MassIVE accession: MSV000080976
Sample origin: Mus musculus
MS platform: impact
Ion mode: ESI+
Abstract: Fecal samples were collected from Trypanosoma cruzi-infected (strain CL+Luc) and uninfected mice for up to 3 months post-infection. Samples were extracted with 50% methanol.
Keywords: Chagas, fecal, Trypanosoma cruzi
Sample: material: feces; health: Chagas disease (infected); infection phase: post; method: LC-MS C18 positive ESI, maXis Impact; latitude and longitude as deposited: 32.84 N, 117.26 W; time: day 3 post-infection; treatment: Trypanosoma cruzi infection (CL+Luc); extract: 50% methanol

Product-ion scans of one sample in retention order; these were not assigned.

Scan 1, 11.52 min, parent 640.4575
m/z intensidad
99.088 48
117.096 49
133.092 60
366.232 51
380.244 52
409.274 66
417.264 61
424.280 88
438.294 57
447.289 46
453.292 59
460.299 59
467.310 52
490.318 50
511.842 49
519.333 57
525.353 100
548.354 60
554.375 63
554.872 48
577.374 47
621.414 53

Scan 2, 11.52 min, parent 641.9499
m/z intensidad
117.097 100
389.250 52
402.260 51
409.270 55
424.279 57
431.286 67
433.276 50
438.792 61
446.290 49
447.291 52
482.317 74
496.332 70
505.329 51
511.341 75
518.342 58
525.356 96
526.349 58
540.361 71
547.364 51
554.378 52
621.422 49
640.408 97

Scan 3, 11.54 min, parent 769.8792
m/z intensidad
117.096 100
157.126 60
175.137 93
380.247 66
388.245 63
389.255 76
409.273 58
438.289 63
446.288 76
447.295 84
467.312 57
475.307 86
496.333 56
504.328 78
505.335 64
533.350 61
562.371 72
563.377 60
621.419 78
679.458 60
721.498 53
737.498 66

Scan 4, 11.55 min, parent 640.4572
m/z intensidad
117.097 80
133.094 59
175.139 64
389.250 84
402.261 62
409.267 52
433.283 64
438.291 76
447.289 100
453.293 63
460.304 67
461.295 57
467.314 67
489.327 75
496.337 79
505.335 58
518.352 57
547.359 58
548.364 55
583.397 60
612.411 60
621.413 83

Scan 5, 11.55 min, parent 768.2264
m/z intensidad
117.096 100
157.128 62
175.137 72
388.249 44
389.252 47
409.271 55
417.268 55
438.288 54
446.289 64
446.791 51
447.295 78
475.308 58
496.334 54
504.333 56
505.334 66
525.357 52
533.354 57
563.376 47
621.421 53
679.459 50
695.458 45
737.505 47

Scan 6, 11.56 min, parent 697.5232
m/z intensidad
115.081 36
117.097 98
175.138 78
233.180 37
371.243 37
380.247 59
389.254 91
409.269 67
409.772 41
438.292 90
438.791 40
447.297 78
467.314 100
467.813 52
496.333 62
496.831 36
505.336 78
525.355 59
563.376 52
621.418 52
679.462 63
695.481 40

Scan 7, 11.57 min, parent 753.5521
m/z intensidad
117.096 80
157.126 41
175.137 67
233.179 54
395.251 44
424.272 59
438.292 63
447.295 65
453.293 55
467.310 56
477.305 46
482.314 49
496.330 64
511.337 45
540.356 45
563.376 52
621.419 46
651.430 42
706.149 98
706.486 100
706.818 57
737.500 56

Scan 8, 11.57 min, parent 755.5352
m/z intensidad
117.096 71
175.136 51
380.250 44
409.268 47
419.266 51
424.275 49
438.289 70
447.293 45
453.293 71
467.310 75
477.307 48
482.315 66
496.330 53
505.336 52
511.335 63
540.358 49
679.460 49
706.149 83
706.486 100
706.819 81
709.469 43
737.501 56

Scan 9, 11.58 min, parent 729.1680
m/z intensidad
689.211 4
706.151 97
706.485 100
706.820 78
707.153 42
707.488 17
707.821 4
710.970 3
711.225 4
725.495 29
725.831 31
726.166 27
726.495 14
726.828 5
727.168 3
727.492 3

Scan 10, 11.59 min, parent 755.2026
m/z intensidad
117.096 100
380.245 57
389.254 68
409.265 65
419.262 75
424.275 74
438.288 87
447.292 66
453.294 100
467.307 87
482.316 79
496.331 61
511.329 58
525.348 63
563.379 59
621.419 62
679.453 65
706.148 89
706.485 95
706.818 89
709.466 62
737.502 62

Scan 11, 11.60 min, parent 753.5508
m/z intensidad
115.080 65
117.096 86
175.136 87
389.253 61
419.261 79
424.273 91
438.289 71
447.292 72
453.297 76
467.308 91
477.302 63
482.316 100
505.333 69
511.334 77
569.376 69
651.424 83
679.459 80
706.156 82
706.480 97
706.818 83
709.463 79
737.499 69

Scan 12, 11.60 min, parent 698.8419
m/z intensidad
99.086 43
115.081 29
117.095 100
157.127 31
175.137 88
186.127 34
233.177 37
380.248 45
389.252 59
409.267 55
438.290 75
447.293 98
467.310 60
467.812 35
496.331 47
496.835 32
505.334 83
525.352 41
554.374 36
563.377 78
621.417 73
679.458 79

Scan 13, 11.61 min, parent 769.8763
m/z intensidad
117.095 99
157.109 54
157.124 60
175.136 81
186.129 74
388.244 65
389.253 59
405.246 55
417.266 85
438.290 89
446.288 74
447.293 71
467.308 84
475.309 95
475.805 57
504.325 100
505.334 99
562.370 63
563.376 59
679.457 90
737.497 77
753.493 59

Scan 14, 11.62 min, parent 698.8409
m/z intensidad
115.081 34
117.096 75
175.138 73
186.129 43
233.178 48
380.249 36
389.255 69
409.271 67
438.292 61
438.792 33
447.295 100
467.313 75
467.810 35
496.331 59
496.832 28
505.338 73
506.338 28
525.355 38
554.374 34
563.379 70
621.423 80
679.458 80

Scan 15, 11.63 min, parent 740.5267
m/z intensidad
117.097 79
380.246 66
389.252 77
402.261 85
409.271 80
431.279 70
433.280 79
438.290 83
447.297 92
460.302 77
467.310 100
489.321 90
496.330 74
505.337 80
518.342 74
525.352 67
607.405 61
621.415 61
679.462 76
720.829 84
723.488 68
737.499 90

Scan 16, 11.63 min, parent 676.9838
m/z intensidad
99.087 85
117.096 100
133.091 79
157.128 67
175.139 77
233.178 55
409.264 94
410.261 73
438.292 56
460.297 59
504.330 92
525.350 85
526.343 83
526.843 63
555.362 60
584.388 82
613.407 55
613.904 59
642.421 60
674.445 83
674.695 94
674.946 70

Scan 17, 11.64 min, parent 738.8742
m/z intensidad
99.086 62
117.096 88
157.128 59
175.137 100
389.255 75
402.263 68
409.270 73
431.285 82
433.280 58
438.292 77
447.296 100
460.301 75
467.310 87
496.331 59
505.339 75
518.346 66
563.380 70
621.420 74
679.463 81
723.483 77
735.840 62
736.495 65

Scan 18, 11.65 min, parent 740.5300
m/z intensidad
117.096 100
175.138 82
373.242 47
375.238 48
389.255 66
402.259 67
409.269 50
431.285 66
438.289 75
447.292 76
460.304 46
467.312 64
489.322 79
491.322 70
496.332 50
505.337 48
518.346 59
547.370 46
621.420 47
679.464 70
723.488 66
737.499 72

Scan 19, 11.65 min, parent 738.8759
m/z intensidad
117.096 100
157.127 50
175.137 71
402.265 49
409.271 65
431.282 69
433.280 56
438.291 73
447.294 57
460.305 59
467.310 53
489.321 63
491.321 61
496.328 82
518.346 61
525.355 60
547.361 57
563.379 65
665.447 54
679.459 60
723.483 65
736.489 68

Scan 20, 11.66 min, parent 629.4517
m/z intensidad
363.200 48
389.252 57
396.243 39
402.259 53
409.270 92
438.291 100
438.794 49
447.293 49
454.278 44
467.317 70
467.811 45
483.304 84
496.332 90
512.329 71
518.345 47
525.855 46
547.864 46
554.879 57
576.383 58
577.373 38
595.367 73
621.415 46

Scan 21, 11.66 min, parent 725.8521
m/z intensidad
117.096 22
175.137 17
380.248 23
389.252 21
409.270 35
409.771 17
438.288 35
438.791 18
447.296 37
467.312 34
496.333 26
505.336 25
525.354 27
554.372 17
563.377 23
621.417 24
679.461 33
706.150 93
706.487 100
706.820 59
707.154 20
722.228 16

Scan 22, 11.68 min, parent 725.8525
m/z intensidad
117.096 37
157.110 27
186.128 28
380.250 40
389.253 43
409.270 52
438.291 63
447.295 49
467.312 45
467.812 26
496.333 53
496.834 27
505.334 48
525.355 41
563.381 28
583.397 28
621.419 41
679.463 35
706.153 100
706.485 99
706.819 53
707.155 29

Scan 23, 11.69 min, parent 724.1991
m/z intensidad
117.096 41
157.126 28
175.138 41
380.246 38
389.253 28
409.269 48
438.290 68
438.793 29
447.294 43
467.311 74
496.335 46
505.337 35
525.357 42
563.377 37
621.420 40
679.460 48
706.154 45
706.485 53
720.824 73
721.162 100
721.492 62
721.831 41

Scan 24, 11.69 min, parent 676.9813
m/z intensidad
117.096 100
175.138 69
409.271 63
417.266 55
438.285 75
438.797 48
439.278 48
447.293 50
467.308 49
468.300 57
475.310 79
489.326 50
497.323 48
505.329 71
512.337 55
525.358 54
526.343 47
569.385 51
584.392 56
613.409 53
642.424 52
674.952 62

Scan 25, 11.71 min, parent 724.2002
m/z intensidad
117.096 64
175.138 56
186.130 40
380.249 53
389.255 61
409.270 77
409.773 44
438.291 98
447.296 87
467.313 81
467.814 39
496.332 92
505.336 70
525.355 55
554.378 47
563.380 54
621.421 63
679.460 88
706.154 54
720.831 64
721.163 100
721.495 59

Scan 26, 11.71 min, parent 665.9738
m/z intensidad
117.095 87
157.129 69
175.137 52
226.954 49
388.248 61
402.261 49
417.265 51
438.288 87
447.296 62
467.311 56
468.306 49
475.307 65
482.314 57
496.330 54
504.332 61
505.338 54
533.353 52
562.371 58
591.396 53
621.416 54
663.946 53
665.965 100

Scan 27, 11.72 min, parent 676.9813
m/z intensidad
99.087 66
115.080 68
117.095 100
133.091 72
177.118 58
381.243 67
409.271 79
438.293 56
439.276 53
447.293 82
467.314 54
468.295 54
475.303 80
497.326 86
497.827 57
525.354 76
526.342 71
554.381 52
555.376 54
563.372 58
569.377 52
656.445 62

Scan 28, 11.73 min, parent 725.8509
m/z intensidad
117.095 54
175.137 49
233.178 34
380.250 65
389.254 60
409.270 68
409.773 33
438.291 100
438.793 47
447.295 80
467.310 98
467.816 47
496.334 81
496.835 51
505.336 64
525.354 74
525.855 38
554.377 42
563.378 60
621.419 65
679.459 69
706.487 34

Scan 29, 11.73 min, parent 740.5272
m/z intensidad
117.096 83
175.139 68
373.241 61
380.251 66
389.253 74
402.263 70
409.270 66
431.283 77
433.279 58
438.291 84
447.295 66
460.304 99
467.312 86
489.324 100
496.332 67
505.337 68
518.345 69
518.849 60
665.447 82
679.461 70
723.485 59
737.505 85

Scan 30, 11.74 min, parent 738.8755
m/z intensidad
117.096 100
175.137 87
389.254 76
402.263 70
409.270 85
431.280 91
433.278 79
438.292 79
447.297 80
460.306 98
467.313 97
489.324 91
496.330 71
505.339 85
518.347 77
525.357 69
547.365 74
607.404 69
621.418 77
665.442 73
679.461 92
723.488 87

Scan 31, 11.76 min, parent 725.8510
m/z intensidad
117.096 62
175.137 41
186.129 39
351.227 39
380.250 70
389.253 64
409.269 95
409.770 46
438.288 96
438.792 48
447.296 85
467.311 100
467.813 64
496.333 96
496.832 53
505.336 73
525.352 75
554.377 58
563.375 63
583.395 39
621.418 71
679.459 83

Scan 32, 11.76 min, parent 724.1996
m/z intensidad
117.096 64
175.137 60
186.129 41
233.179 36
380.248 54
389.254 56
409.270 88
409.770 46
438.290 90
438.794 35
447.293 100
467.311 81
467.811 45
496.333 68
496.834 40
505.337 84
525.352 72
525.852 36
554.376 47
563.377 66
621.418 77
679.457 76

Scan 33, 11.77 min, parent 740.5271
m/z intensidad
117.096 71
380.249 52
389.252 54
402.260 54
409.273 64
409.769 51
431.282 76
438.290 73
447.295 74
460.302 70
467.310 100
489.324 72
491.318 56
496.331 85
518.344 56
547.364 62
563.378 49
576.388 50
621.416 54
679.459 79
723.487 59
737.500 84

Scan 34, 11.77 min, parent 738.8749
m/z intensidad
117.096 90
175.137 82
375.237 68
380.247 68
389.252 68
409.267 87
431.284 100
433.278 78
438.292 71
447.294 92
460.304 98
467.310 84
489.320 72
491.319 68
496.331 85
505.338 66
518.347 91
549.364 62
563.379 64
621.416 86
679.462 84
723.488 69

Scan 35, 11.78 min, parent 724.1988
m/z intensidad
117.095 61
157.126 37
175.137 45
233.180 34
380.250 66
389.253 69
409.270 86
409.771 43
438.290 95
438.793 44
447.294 100
467.310 95
467.810 33
496.331 87
496.833 40
505.337 78
525.353 67
525.854 36
554.375 47
563.378 56
621.420 74
679.460 87

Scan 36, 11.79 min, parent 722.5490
m/z intensidad
117.096 62
175.137 39
186.128 41
351.230 36
380.249 66
389.256 60
409.269 87
409.770 43
438.291 94
438.795 47
447.294 77
467.311 100
467.813 47
496.332 82
496.834 44
505.334 79
525.353 70
525.854 34
554.373 47
563.376 64
621.421 72
679.461 74

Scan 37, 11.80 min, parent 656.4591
m/z intensidad
117.096 95
233.180 57
388.243 60
389.248 69
395.255 56
402.261 57
424.278 55
438.286 58
446.291 76
447.295 66
461.295 63
482.315 100
496.327 67
497.328 58
504.329 54
518.336 57
519.333 59
554.376 73
562.371 58
569.375 74
577.383 63
598.402 69

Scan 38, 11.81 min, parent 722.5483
m/z intensidad
117.096 63
175.138 48
186.129 32
351.228 32
380.249 54
389.254 59
409.270 84
409.773 40
438.291 100
438.792 46
447.295 88
467.311 98
467.815 45
496.331 82
496.836 42
505.337 63
525.355 64
554.372 49
554.875 34
563.378 55
621.421 70
679.460 79

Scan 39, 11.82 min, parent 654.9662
m/z intensidad
99.086 51
157.126 51
175.138 51
403.254 54
417.265 57
419.263 48
424.268 67
438.291 100
447.297 58
453.297 58
467.814 51
482.321 68
490.815 52
496.330 56
505.336 62
511.338 54
525.352 53
563.369 65
563.861 53
621.412 56
641.432 61
652.688 58

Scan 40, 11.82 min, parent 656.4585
m/z intensidad
117.096 72
395.253 76
409.271 52
417.267 61
431.281 62
438.288 62
447.287 50
460.300 72
461.302 56
467.314 55
482.308 52
489.325 82
496.332 100
496.834 60
505.324 62
533.348 57
540.357 60
547.368 51
554.373 77
555.367 79
563.378 65
621.416 52

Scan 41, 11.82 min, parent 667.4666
m/z intensidad
117.096 71
351.229 34
380.250 51
389.252 37
409.267 60
438.290 63
446.287 37
447.293 39
467.814 42
489.324 38
496.333 62
496.835 35
505.333 49
525.350 63
525.853 37
547.366 37
554.374 47
563.378 42
583.399 53
583.896 34
612.411 35
665.956 100

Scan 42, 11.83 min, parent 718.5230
m/z intensidad
99.087 48
117.096 87
157.125 37
175.138 81
186.128 44
233.179 45
313.201 43
380.251 49
389.253 91
409.271 73
438.291 75
447.296 100
467.312 79
496.330 76
505.338 96
525.354 61
554.372 38
563.379 72
621.421 63
679.463 73
714.981 57
715.237 51

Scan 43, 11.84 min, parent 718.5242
m/z intensidad
115.080 35
117.096 100
157.128 49
175.137 72
186.129 35
233.178 54
380.249 59
389.254 78
409.270 76
438.291 87
438.793 36
447.297 90
467.311 72
496.333 79
496.833 36
505.336 85
525.353 70
554.376 44
563.376 64
621.420 78
679.459 74
714.979 43

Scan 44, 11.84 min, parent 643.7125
m/z intensidad
117.097 55
175.137 54
388.244 51
409.267 50
417.268 59
424.277 47
438.289 43
446.288 55
453.307 41
468.803 47
482.814 59
489.327 64
518.347 49
526.348 46
569.379 48
591.395 42
613.909 40
640.418 97
640.913 98
641.424 100
641.683 46
641.927 69

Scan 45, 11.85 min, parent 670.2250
m/z intensidad
117.094 4
226.955 5
389.254 3
409.274 3
438.291 7
467.812 4
475.307 5
496.332 5
554.378 4
620.414 3
655.931 4
656.190 5
656.437 6
656.696 4
666.709 5
666.949 56
667.199 100
667.366 3
667.447 76
667.701 53
667.952 25
668.205 7

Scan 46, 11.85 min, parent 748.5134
m/z intensidad
725.500 95
725.835 100
726.169 69
726.503 28
726.837 14
727.169 6
744.845 13
745.178 13
745.506 14
745.843 3
746.180 5

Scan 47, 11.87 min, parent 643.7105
m/z intensidad
117.098 47
313.205 61
367.230 45
373.240 70
402.260 69
417.268 48
424.273 52
439.282 64
446.291 58
453.292 52
475.310 54
496.829 44
512.327 48
518.339 60
525.359 71
540.361 45
555.370 57
562.367 52
628.418 52
640.401 64
640.915 100
641.417 65

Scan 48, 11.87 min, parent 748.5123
m/z intensidad
226.956 3
725.499 86
725.833 100
726.168 67
726.501 37
726.839 14
727.177 7
728.996 4
744.504 3
744.845 15
745.175 21
745.510 14
745.849 6
746.192 3

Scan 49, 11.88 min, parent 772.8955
m/z intensidad
117.096 43
175.137 37
395.257 24
409.274 25
424.280 26
438.289 28
453.297 28
467.308 27
467.820 22
482.319 23
505.338 23
511.339 22
525.357 25
540.362 26
621.416 27
679.462 24
725.499 67
725.834 100
726.173 75
726.508 35
737.501 29
767.512 34

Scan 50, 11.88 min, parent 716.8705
m/z intensidad
117.096 39
157.109 26
175.138 30
233.179 28
351.228 25
380.250 29
389.252 37
409.271 55
409.770 20
438.291 47
447.295 37
467.312 46
496.334 41
505.339 32
525.353 29
563.376 28
621.418 32
679.457 30
714.477 73
714.728 100
714.981 89
715.233 44

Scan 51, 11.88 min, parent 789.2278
m/z intensidad
117.095 95
157.130 93
186.128 64
380.249 85
388.249 64
409.267 65
417.265 85
438.289 92
446.290 100
447.297 68
475.309 96
504.330 80
505.335 64
525.356 61
533.353 82
554.373 61
562.373 71
562.879 60
679.459 97
725.498 97
725.832 96
737.502 98

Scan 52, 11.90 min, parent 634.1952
m/z intensidad
89.065 61
117.097 45
157.128 40
158.968 98
226.957 100
373.246 37
417.267 50
424.271 44
438.293 70
447.299 40
453.297 64
475.312 45
504.331 50
511.346 40
540.352 46
554.379 36
563.385 46
612.407 38
630.939 42
631.177 47
631.430 66
632.414 50

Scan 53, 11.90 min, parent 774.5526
m/z intensidad
117.096 56
157.127 31
175.137 33
380.250 34
409.268 30
419.264 29
424.276 45
438.291 47
453.296 49
453.801 28
467.314 34
482.317 50
505.340 28
511.339 37
540.362 31
569.384 28
598.406 28
679.464 36
725.498 87
725.836 100
726.169 77
737.501 29

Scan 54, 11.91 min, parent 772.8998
m/z intensidad
99.087 44
117.096 59
157.128 51
175.137 63
389.252 45
395.253 54
409.272 59
419.266 54
424.284 47
438.290 48
447.296 54
453.295 71
477.309 52
482.316 46
496.335 76
511.340 53
709.470 45
725.505 99
725.836 100
726.172 88
737.509 53
767.512 46

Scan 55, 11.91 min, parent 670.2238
m/z intensidad
380.249 5
389.251 5
409.267 5
467.317 7
467.813 5
525.351 4
554.381 5
583.897 4
655.943 6
656.195 14
656.450 9
656.694 4
666.714 11
666.950 62
667.117 4
667.200 100
667.449 84
667.703 40
667.957 24
668.127 5
668.205 7
668.465 7

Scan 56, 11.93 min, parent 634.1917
m/z intensidad
117.099 41
158.972 74
226.957 100
409.281 46
417.271 42
424.271 51
431.288 41
432.271 56
447.296 43
453.298 59
460.304 59
461.299 52
467.315 53
475.823 45
505.338 41
518.341 49
525.354 48
533.354 43
540.361 53
554.379 65
631.414 51
632.403 52

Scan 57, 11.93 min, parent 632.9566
m/z intensidad
90.984 31
117.096 29
133.093 21
158.964 30
175.139 22
226.955 100
313.206 23
366.243 27
402.263 23
405.250 21
431.286 22
432.272 25
446.285 29
447.294 22
467.312 24
496.333 36
525.847 24
526.346 21
562.371 26
583.396 23
621.419 33
631.405 65

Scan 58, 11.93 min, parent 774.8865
m/z intensidad
99.085 22
117.096 35
175.137 25
233.179 28
395.250 21
409.270 33
419.266 23
424.273 46
438.293 24
453.298 24
467.314 25
482.318 37
496.335 27
496.836 21
505.332 27
511.338 28
569.386 21
709.474 21
725.504 51
725.834 100
726.168 35
726.510 32

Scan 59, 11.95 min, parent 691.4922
m/z intensidad
89.066 55
117.097 69
175.137 60
177.118 45
233.177 43
468.302 53
475.310 57
482.822 45
496.330 49
504.327 65
533.345 43
540.357 45
548.356 57
555.372 55
577.374 52
612.417 45
679.468 60
688.963 87
689.216 100
689.450 81
689.714 68
689.980 43

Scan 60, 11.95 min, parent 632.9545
m/z intensidad
158.967 36
226.958 100
373.233 35
389.254 48
409.776 32
431.279 37
432.269 35
438.290 51
439.289 33
447.295 45
467.305 40
475.311 32
482.314 41
489.324 40
491.323 35
496.334 61
518.849 34
547.372 39
563.380 36
577.378 36
609.392 37
631.406 68

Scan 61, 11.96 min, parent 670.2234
m/z intensidad
175.140 7
226.956 16
402.258 8
417.269 12
438.290 8
446.293 8
467.312 9
496.335 7
563.377 8
591.396 7
655.941 11
656.192 18
656.443 13
656.700 10
666.453 7
666.712 24
666.946 51
667.200 100
667.448 78
667.697 45
667.792 9
667.949 21

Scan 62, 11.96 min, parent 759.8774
m/z intensidad
117.097 92
380.250 61
402.263 99
409.269 92
431.290 69
438.289 75
447.295 93
460.303 84
467.308 64
467.816 60
489.320 68
496.332 85
496.841 66
505.340 64
518.345 72
525.354 69
547.365 58
576.384 60
621.421 60
679.457 61
723.490 65
737.506 100

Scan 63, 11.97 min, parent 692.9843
m/z intensidad
115.081 53
117.097 55
175.139 75
425.264 55
432.273 64
438.290 55
439.279 70
446.284 55
447.288 55
453.300 55
482.326 63
497.320 100
511.335 61
511.833 60
512.836 55
533.352 65
540.363 72
583.395 54
584.384 61
591.392 62
678.466 59
691.473 58
